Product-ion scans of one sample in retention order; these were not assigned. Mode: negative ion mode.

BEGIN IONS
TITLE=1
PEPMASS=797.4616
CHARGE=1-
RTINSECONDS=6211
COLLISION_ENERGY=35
277.1162 14
291.1205 7
293.1981 7
305.2578 15
317.2046 7
329.2553 14
415.8373 7
427.4190 12
455.0718 26
485.3635 31
489.5610 13
513.4134 14
528.6672 14
529.5508 41
574.5120 27
620.9318 23
627.4689 32
651.7728 7
660.4064 23
670.3918 9
675.7624 52
678.7047 16
709.6304 35
719.2354 18
723.5237 18
735.9934 20
743.3123 10
744.4418 17
751.2595 100
752.9112 83
753.9627 35
754.7103 7
761.9344 12
779.6097 75
780.4897 68
784.1763 11
END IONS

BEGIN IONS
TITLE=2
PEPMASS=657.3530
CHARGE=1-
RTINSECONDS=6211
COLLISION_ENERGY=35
613.5642 100
END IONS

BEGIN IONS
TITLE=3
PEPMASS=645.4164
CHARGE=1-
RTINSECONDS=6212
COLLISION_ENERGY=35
261.3100 26
289.1705 6
290.3083 8
333.0290 17
334.1000 8
334.9016 11
404.3285 4
457.3464 5
539.7034 5
545.4460 5
561.4133 6
577.4561 15
581.0954 100
591.5903 11
599.1132 11
601.2695 6
601.8740 12
607.5615 5
613.6907 5
626.8197 9
627.4807 15
628.4901 17
637.5512 8
END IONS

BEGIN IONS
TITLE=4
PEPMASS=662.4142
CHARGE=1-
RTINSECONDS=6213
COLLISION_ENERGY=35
268.1357 5
298.3006 24
330.2927 8
361.3564 7
376.4563 8
393.8096 6
395.1874 6
408.1745 19
425.4391 7
465.7603 33
476.7087 21
523.7788 17
540.5865 33
554.6411 17
557.6028 5
558.3698 8
571.4562 6
582.2782 6
586.4265 25
593.7526 18
595.0434 12
597.7913 28
598.4138 22
599.1032 8
599.9139 8
600.9190 19
608.6342 19
612.4745 22
615.4647 38
616.4249 100
618.1484 39
618.8884 40
621.3449 6
626.3265 63
630.1752 21
643.7690 36
END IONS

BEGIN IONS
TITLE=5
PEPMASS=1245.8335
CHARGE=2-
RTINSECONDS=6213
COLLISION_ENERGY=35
457.2494 88
506.7334 100
832.5873 61
1069.3079 76
1148.4518 83
1201.6077 81
1209.2435 54
1228.0760 81
1230.8999 21
END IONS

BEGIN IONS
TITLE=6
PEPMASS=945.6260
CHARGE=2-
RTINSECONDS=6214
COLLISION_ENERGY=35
359.5958 10
403.1385 12
416.4058 11
459.5483 8
505.4036 6
603.3651 8
606.9867 7
613.5124 16
616.2621 9
628.3124 7
635.8780 5
639.4410 10
675.7188 6
691.5977 14
727.1178 7
732.1051 20
792.1882 6
799.8598 11
812.9897 11
821.8361 7
829.9228 21
839.4626 5
853.7258 8
869.5872 4
874.0534 8
881.9357 100
886.2172 13
891.5898 17
892.2112 22
899.7376 19
901.5585 23
909.6796 5
913.7436 7
927.8460 36
928.6481 58
947.8372 11
END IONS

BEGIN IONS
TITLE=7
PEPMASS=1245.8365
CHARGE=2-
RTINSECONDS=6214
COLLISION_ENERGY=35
489.4142 9
813.3644 41
915.6206 100
1202.0134 31
1202.7600 19
1209.8260 13
END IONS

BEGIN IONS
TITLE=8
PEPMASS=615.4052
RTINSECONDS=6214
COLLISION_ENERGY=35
293.3168 5
295.2560 5
297.2335 5
311.3729 5
335.1843 4
369.2576 5
389.4163 5
429.4883 5
433.5189 8
435.2952 14
461.4954 8
473.4005 7
513.3795 4
515.4116 5
539.4081 27
557.4077 27
561.4813 19
570.8538 6
571.5435 9
579.5375 65
597.5070 100
END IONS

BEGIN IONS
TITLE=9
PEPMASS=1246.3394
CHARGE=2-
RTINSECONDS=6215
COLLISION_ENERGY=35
543.3105 50
549.6487 67
1163.8975 38
1171.5702 67
1215.6646 97
1228.0198 100
END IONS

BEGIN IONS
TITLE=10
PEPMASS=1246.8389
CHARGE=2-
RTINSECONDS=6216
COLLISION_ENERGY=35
601.5709 9
749.4524 13
837.4385 8
890.0356 25
1032.3440 6
1099.8257 8
1202.9429 27
1211.8322 13
1228.5542 100
END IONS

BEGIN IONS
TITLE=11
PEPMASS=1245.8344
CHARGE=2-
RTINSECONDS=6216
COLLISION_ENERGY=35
521.6148 21
581.4819 54
694.4517 100
729.5876 44
773.6768 90
979.9147 39
997.8041 37
1013.3965 30
1041.1052 22
1099.5365 16
1144.7722 25
1171.7604 76
1181.2466 12
1229.9114 61
END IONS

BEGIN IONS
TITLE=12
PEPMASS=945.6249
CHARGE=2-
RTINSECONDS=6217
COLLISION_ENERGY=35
333.3728 5
437.3541 7
449.2628 5
475.5316 5
499.5814 4
571.6099 5
609.4885 4
611.4102 5
614.3077 4
637.5450 7
665.4504 9
684.4877 6
761.3891 17
799.9385 31
819.7711 4
822.6642 9
856.7014 6
860.1456 14
871.3880 9
872.7479 15
874.2151 4
881.4055 6
882.0235 100
883.6571 14
891.6733 15
899.5767 21
901.8172 13
903.8815 9
911.0696 15
926.5512 12
927.6071 98
928.5876 94
END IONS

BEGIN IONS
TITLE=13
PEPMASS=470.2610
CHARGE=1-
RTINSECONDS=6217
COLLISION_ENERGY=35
207.0287 8
389.4516 8
390.8206 9
407.4051 20
425.8033 32
426.4096 55
451.3560 100
452.4142 39
453.4512 10
455.3063 8
END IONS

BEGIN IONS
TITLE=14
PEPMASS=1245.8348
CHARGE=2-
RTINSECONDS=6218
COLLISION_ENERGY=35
541.3510 51
779.5473 48
1141.1533 27
1201.7301 46
1203.1096 67
1227.1986 100
END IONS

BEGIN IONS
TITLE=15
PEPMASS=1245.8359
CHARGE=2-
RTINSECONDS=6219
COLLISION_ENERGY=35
612.3418 41
1105.0952 16
1174.8049 85
1202.0161 17
1228.6660 100
END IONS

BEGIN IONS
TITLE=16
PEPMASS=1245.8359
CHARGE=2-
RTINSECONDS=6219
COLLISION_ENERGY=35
837.5634 35
969.7262 62
1109.5740 32
1114.9165 24
1125.2698 100
1227.7114 28
END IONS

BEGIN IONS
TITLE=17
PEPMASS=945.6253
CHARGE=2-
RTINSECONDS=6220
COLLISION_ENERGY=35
346.8826 17
418.4716 6
479.3984 15
508.3085 7
614.2408 24
633.4236 32
673.5281 5
747.5790 7
753.5723 6
800.4230 7
843.1311 11
853.9954 29
882.1362 100
888.0083 6
891.9683 15
893.9001 18
901.9261 54
907.5497 12
910.1854 22
913.3725 10
927.8011 85
928.4815 69
929.0817 20
END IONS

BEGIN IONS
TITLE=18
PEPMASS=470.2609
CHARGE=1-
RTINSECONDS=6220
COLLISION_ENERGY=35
369.3979 6
411.3914 6
425.1642 8
426.3042 98
428.1215 14
433.3719 6
443.4517 11
451.3604 100
452.3134 76
453.3885 11
END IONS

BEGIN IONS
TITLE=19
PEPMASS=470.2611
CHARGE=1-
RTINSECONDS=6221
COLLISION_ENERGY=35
205.1143 5
325.3160 4
389.7603 6
395.3989 8
426.3053 97
433.4359 14
443.4112 7
451.3995 100
452.3244 55
453.4773 18
END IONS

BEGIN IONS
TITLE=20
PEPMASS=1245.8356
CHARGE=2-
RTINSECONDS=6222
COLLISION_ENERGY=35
550.8917 23
621.2297 74
933.5193 20
971.3187 21
1106.1287 30
1136.0374 17
1143.0696 30
1209.3468 100
1227.4878 40
END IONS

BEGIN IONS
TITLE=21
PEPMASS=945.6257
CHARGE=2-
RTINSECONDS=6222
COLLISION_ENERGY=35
880.9534 100
901.3775 4
909.3591 4
928.5310 4
END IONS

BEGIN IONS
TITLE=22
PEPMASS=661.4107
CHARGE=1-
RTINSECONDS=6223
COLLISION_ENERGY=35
228.1071 7
255.3035 11
262.3093 4
289.1470 6
295.1514 5
324.3426 10
373.3160 6
381.4541 5
407.4629 8
443.1085 7
497.5567 23
558.6859 9
560.7319 20
568.5698 24
580.7097 6
585.9161 5
586.7320 7
590.3282 6
598.5362 41
599.7278 62
600.7186 40
608.6429 13
611.5153 7
612.6078 14
616.4206 100
618.4332 96
621.2964 13
626.4302 45
627.3559 6
631.5991 15
643.1414 21
644.1106 67
644.7606 17
646.3757 24
647.3677 18
END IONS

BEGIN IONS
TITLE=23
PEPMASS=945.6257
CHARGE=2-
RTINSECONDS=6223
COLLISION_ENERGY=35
291.3749 4
325.8912 17
611.2379 4
616.3076 22
617.0280 8
747.5537 10
782.2695 7
844.8277 8
854.5471 10
873.8655 10
881.9640 100
884.2979 31
892.9312 17
900.5169 8
901.8842 20
909.2285 8
912.6887 11
928.5973 76
END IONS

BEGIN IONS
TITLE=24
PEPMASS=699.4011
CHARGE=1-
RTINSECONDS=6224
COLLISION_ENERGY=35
271.1814 11
283.1846 4
284.1570 24
299.0408 100
311.1591 15
313.0382 4
327.1854 5
355.0927 7
387.2118 45
445.3410 5
639.5191 5
667.5721 25
683.4874 5
684.6359 6
END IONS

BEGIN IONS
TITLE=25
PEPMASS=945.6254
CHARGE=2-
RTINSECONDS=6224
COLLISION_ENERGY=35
880.9644 100
927.7399 20
END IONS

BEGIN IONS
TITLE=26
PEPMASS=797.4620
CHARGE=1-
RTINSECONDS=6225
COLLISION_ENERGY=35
267.0610 17
279.0076 15
291.2413 11
318.2429 23
325.3701 14
377.2919 29
465.1978 26
466.3086 16
491.5189 7
505.7300 50
534.4061 27
563.6626 11
610.9992 9
624.9885 11
646.5352 17
660.0873 12
661.5484 30
665.5622 32
667.9410 8
693.7084 37
709.6150 16
710.4033 11
713.6936 9
730.2910 55
734.5644 31
738.5078 56
740.6779 65
751.9621 100
752.8561 21
753.6705 72
754.5333 95
760.3254 16
761.8091 95
762.6065 12
779.8411 97
781.1934 57
END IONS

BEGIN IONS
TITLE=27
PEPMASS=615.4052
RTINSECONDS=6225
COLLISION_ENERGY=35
207.1976 4
255.2760 4
265.1973 4
271.2205 6
303.1337 13
355.1442 5
361.3034 4
375.2134 5
377.3181 5
427.3013 6
433.4324 8
434.3066 5
469.2260 9
473.5264 5
497.5034 4
521.4255 8
539.4180 14
557.4133 30
561.4050 21
571.2380 7
573.5053 10
579.5553 62
582.5331 5
596.5365 8
597.4719 100
END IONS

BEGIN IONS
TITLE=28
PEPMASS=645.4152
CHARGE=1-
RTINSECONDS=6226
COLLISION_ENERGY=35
207.1670 7
214.9657 4
215.9622 11
222.9075 5
226.0567 6
242.0809 5
287.2215 19
331.1404 6
389.2208 5
499.4633 7
510.0175 5
537.3775 5
541.5118 15
557.3312 11
573.6638 33
581.1653 100
583.4701 6
598.3297 7
601.6599 69
609.7463 6
612.9655 12
626.6518 18
627.5729 34
629.7417 6
END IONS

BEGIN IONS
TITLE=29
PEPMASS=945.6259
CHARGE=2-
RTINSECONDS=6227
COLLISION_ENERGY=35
881.0602 100
927.7172 7
END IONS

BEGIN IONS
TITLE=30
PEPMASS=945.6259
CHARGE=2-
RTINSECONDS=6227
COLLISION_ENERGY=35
335.3041 18
607.8557 5
616.2856 6
621.3052 14
758.2096 15
773.4362 6
774.2005 8
795.3819 12
800.6083 5
843.2084 16
850.7524 4
858.2765 8
861.0573 7
870.5887 5
880.9849 25
882.0410 100
892.8400 32
900.1696 5
902.2962 4
910.5200 8
914.5837 10
919.0079 13
927.5120 11
928.5318 47
END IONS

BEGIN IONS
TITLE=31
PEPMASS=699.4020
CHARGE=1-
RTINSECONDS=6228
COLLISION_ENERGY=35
271.2071 12
284.1761 25
298.2538 6
299.1694 100
301.1173 6
311.1710 10
313.0970 17
327.1411 5
386.1209 6
387.2063 56
445.3314 7
446.2685 4
447.4382 6
623.5534 8
639.4825 15
667.5052 44
683.6851 14
684.7332 11
END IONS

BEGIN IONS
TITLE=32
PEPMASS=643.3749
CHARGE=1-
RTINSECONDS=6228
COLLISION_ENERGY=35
215.1956 42
232.9405 7
243.2348 37
269.0972 10
287.2231 100
288.1318 5
305.0331 5
313.0695 13
331.1192 12
387.7758 5
537.5856 4
571.2632 8
599.4198 64
600.4924 5
625.5173 25
626.6382 11
627.7554 6
END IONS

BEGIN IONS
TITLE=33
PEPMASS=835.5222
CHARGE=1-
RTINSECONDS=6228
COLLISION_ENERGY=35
374.2040 6
510.4590 5
513.3734 9
559.4664 8
580.8041 11
581.6340 9
582.5132 20
584.1622 4
605.9648 13
615.0988 6
645.3051 4
646.8669 8
649.3475 9
669.5500 5
695.5123 5
699.0093 4
701.6099 5
723.4301 11
743.8112 10
763.6325 16
772.7873 6
776.0533 5
779.5260 32
780.6180 49
781.5160 58
788.5912 69
789.5931 100
790.3503 16
791.2094 9
792.1356 9
800.8541 7
816.8132 38
817.5444 38
819.7593 32
820.8342 11
END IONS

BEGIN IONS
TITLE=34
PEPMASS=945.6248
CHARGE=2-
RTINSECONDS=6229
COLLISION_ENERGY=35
510.2910 6
788.8127 4
844.1500 6
853.3893 11
881.0883 4
882.0984 100
884.3943 7
906.1069 8
927.5771 14
928.9446 21
929.9433 22
END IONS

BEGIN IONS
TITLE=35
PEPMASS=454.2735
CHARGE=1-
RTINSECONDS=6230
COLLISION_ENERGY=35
408.4054 100
END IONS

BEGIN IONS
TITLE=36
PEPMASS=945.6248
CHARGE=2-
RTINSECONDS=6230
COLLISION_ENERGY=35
407.5066 7
408.5203 5
505.4171 8
515.6330 16
527.4501 20
637.3311 7
642.5732 39
680.5034 7
802.7802 31
816.8120 4
846.4006 4
860.9987 16
867.3942 10
870.5814 5
880.8799 25
881.8047 16
883.0937 17
890.7044 7
892.7470 12
900.4100 26
901.2790 12
903.4991 17
919.6520 11
928.8944 100
929.8593 29
END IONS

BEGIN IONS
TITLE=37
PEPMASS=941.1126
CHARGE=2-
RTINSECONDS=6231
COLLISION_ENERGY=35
369.3399 26
556.2054 7
587.0191 10
612.4645 16
646.2370 16
684.6973 10
687.6857 5
697.3190 51
732.8730 42
837.7775 29
857.1323 100
867.7272 22
885.8498 21
897.3063 35
898.2130 16
921.2375 9
922.8693 70
923.7034 73
924.4700 83
END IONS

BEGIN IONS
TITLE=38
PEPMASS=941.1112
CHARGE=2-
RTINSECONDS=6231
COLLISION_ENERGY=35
558.3763 6
584.0936 6
600.4943 12
609.4730 16
657.4731 7
685.3821 8
686.9000 5
688.8414 6
715.5855 12
723.2036 5
758.9279 10
786.3149 8
790.6208 21
822.6546 17
825.5961 12
833.7466 14
837.1979 5
876.9243 10
882.9087 30
894.7623 14
897.8185 20
909.7115 13
912.6036 5
918.8052 13
921.1584 20
922.7744 100
923.5865 74
END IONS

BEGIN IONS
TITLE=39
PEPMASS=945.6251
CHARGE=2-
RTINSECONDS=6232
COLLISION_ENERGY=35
355.9537 9
382.0282 4
448.1255 15
520.3100 18
567.2826 7
643.2259 8
673.0842 5
678.0753 9
732.4013 18
770.7009 6
858.6335 7
878.2643 19
883.0541 29
884.8514 23
892.9567 18
902.5403 21
914.2232 13
927.0492 13
928.4615 100
929.3287 10
948.2815 12
END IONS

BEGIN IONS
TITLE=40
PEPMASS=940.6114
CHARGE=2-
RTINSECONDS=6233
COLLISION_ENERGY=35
369.3636 32
457.4479 23
510.1835 25
540.5464 100
609.5758 26
628.2488 17
629.5997 45
669.3586 38
716.6539 17
741.2941 32
758.9158 33
820.2259 49
852.6248 10
857.1292 11
864.6002 16
865.9542 16
880.7582 29
881.8763 18
896.5814 25
912.6523 24
921.1609 26
922.8868 71
923.5381 99
END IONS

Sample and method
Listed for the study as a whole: Petroselinum crispum, blank sample
Instrument: LTQ-FT (Thermo Fisher Scientific)
This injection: treatment: cultivation shelf grown, 15N labeled; tissue: shoot; cultivar: Paramount
Project: LC-MS analysis of parsley
